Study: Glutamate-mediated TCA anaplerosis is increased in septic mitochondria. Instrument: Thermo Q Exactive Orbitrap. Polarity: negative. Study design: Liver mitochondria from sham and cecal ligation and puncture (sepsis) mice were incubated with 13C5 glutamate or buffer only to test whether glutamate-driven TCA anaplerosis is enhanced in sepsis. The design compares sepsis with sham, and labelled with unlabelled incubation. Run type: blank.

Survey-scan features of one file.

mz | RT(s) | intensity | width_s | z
745.648 | 1835 | 2.2e5 | 7 | 1
541.398 | 1835 | 1.9e5 | 5 | -
343.286 | 1835 | 1.8e5 | 7 | -
445.256 | 1835 | 1.8e5 | 15 | -
471.382 | 1835 | 1.4e5 | 7 | -
859.732 | 1835 | 1.2e5 | 5 | -
339.327 | 1836 | 4.5e5 | 72 | -
885.545 | 1836 | 1.2e6 | 116 | -
301.239 | 1836 | 1.3e5 | 12 | -
335.258 | 1836 | 1.1e5 | 15 | -
393.296 | 1837 | 2.2e5 | 13 | -
627.540 | 1837 | 2.0e5 | 16 | -
183.012 | 1838 | 1.6e5 | 4 | -
344.245 | 1839 | 2.2e6 | 8 | 1
284.224 | 1839 | 1.7e6 | 8 | 1
363.252 | 1839 | 1.3e6 | 17 | 1
283.256 | 1839 | 6.6e5 | 15 | -
443.387 | 1839 | 2.6e5 | 8 | -
727.609 | 1839 | 1.7e5 | 17 | -
272.224 | 1840 | 1.4e6 | 5 | 1
168.176 | 1840 | 3.4e5 | 5 | -
196.171 | 1840 | 2.1e5 | 8 | -
566.480 | 1840 | 1.4e5 | 5 | -
604.499 | 1840 | 1.1e5 | 4 | -
563.506 | 1840 | 1.1e5 | 8 | -
337.312 | 1840 | 1.5e6 | 43 | 1
613.524 | 1840 | 6.7e5 | 16 | 1
429.335 | 1840 | 4.1e5 | 7 | 1
354.227 | 1840 | 3.2e5 | 5 | -
558.487 | 1840 | 1.9e5 | 50 | 1
487.413 | 1840 | 1.6e5 | 8 | -
344.281 | 1842 | 2.6e5 | 6 | -
85.030 | 1842 | 1.2e5 | 75 | -
417.335 | 1843 | 1.1e6 | 10 | -
861.546 | 1843 | 2.5e5 | 96 | -
337.198 | 1843 | 1.8e5 | 6 | -
560.455 | 1843 | 1.4e5 | 5 | -
212.130 | 1843 | 1.1e5 | 24 | -
323.200 | 1843 | 8.8e5 | 7 | 1
569.480 | 1843 | 6.3e5 | 6 | 1
429.371 | 1843 | 1.3e5 | 8 | -
299.271 | 1844 | 3.2e5 | 16 | -
393.296 | 1844 | 2.0e5 | 7 | -
463.392 | 1844 | 1.2e5 | 8 | -
203.129 | 1844 | 1.2e6 | 6 | 1
143.108 | 1844 | 4.3e5 | 11 | -
418.338 | 1844 | 2.7e5 | 10 | -
543.465 | 1844 | 1.8e5 | 7 | -
281.243 | 1844 | 1.8e5 | 8 | -
385.308 | 1844 | 1.8e5 | 14 | -
201.041 | 1844 | 1.2e5 | 159 | -
347.245 | 1845 | 9.1e5 | 6 | 1
337.287 | 1845 | 2.6e5 | 8 | -
492.382 | 1845 | 1.5e5 | 8 | -
494.434 | 1846 | 1.5e5 | 7 | -
291.197 | 1847 | 3.1e5 | 6 | 1
397.308 | 1847 | 2.5e5 | 7 | -
602.492 | 1847 | 1.5e5 | 5 | -
393.296 | 1847 | 2.2e5 | 5 | -
512.445 | 1847 | 1.7e5 | 9 | -
455.387 | 1847 | 1.7e5 | 13 | -
351.216 | 1847 | 1.5e5 | 5 | -
225.223 | 1847 | 1.2e5 | 13 | -
747.517 | 1848 | 3.9e5 | 135 | -
601.489 | 1848 | 1.7e5 | 5 | -
213.075 | 1848 | 1.7e5 | 19 | -
305.216 | 1848 | 1.5e5 | 6 | -
653.302 | 1848 | 1.3e5 | 5 | -
327.255 | 1848 | 5.4e5 | 5 | 1
424.392 | 1848 | 1.4e5 | 11 | -
434.314 | 1848 | 1.3e5 | 10 | -
701.606 | 1848 | 1.2e5 | 3 | -
484.414 | 1848 | 1.2e5 | 9 | -
297.244 | 1849 | 2.8e6 | 13 | 1
457.402 | 1849 | 1.3e6 | 13 | 1
346.287 | 1849 | 3.5e5 | 18 | -
550.460 | 1849 | 2.8e5 | 7 | 1
859.732 | 1849 | 1.1e5 | 5 | 1
745.648 | 1850 | 2.1e5 | 8 | 1
495.380 | 1850 | 1.8e5 | 6 | -
403.196 | 1850 | 1.4e5 | 13 | -
337.206 | 1851 | 2.1e6 | 5 | 1
600.533 | 1851 | 1.9e5 | 34 | 1
443.387 | 1851 | 1.2e5 | 9 | -
371.292 | 1852 | 2.2e5 | 8 | -
301.161 | 1852 | 8.2e5 | 6 | 1
393.295 | 1853 | 2.1e5 | 10 | -
395.282 | 1853 | 1.3e5 | 7 | -
329.282 | 1853 | 1.2e5 | 8 | -
511.450 | 1854 | 8.1e5 | 34 | -
400.308 | 1854 | 1.2e5 | 7 | -
301.204 | 1854 | 1.2e5 | 7 | -
496.413 | 1854 | 1.5e5 | 9 | -
317.213 | 1855 | 1.3e5 | 6 | -
301.218 | 1855 | 1.1e5 | 22 | -
487.413 | 1856 | 1.8e5 | 11 | -
469.366 | 1856 | 1.6e5 | 6 | -
451.428 | 1856 | 1.4e5 | 31 | -
271.171 | 1857 | 1.5e5 | 5 | -
351.255 | 1857 | 1.2e5 | 6 | -
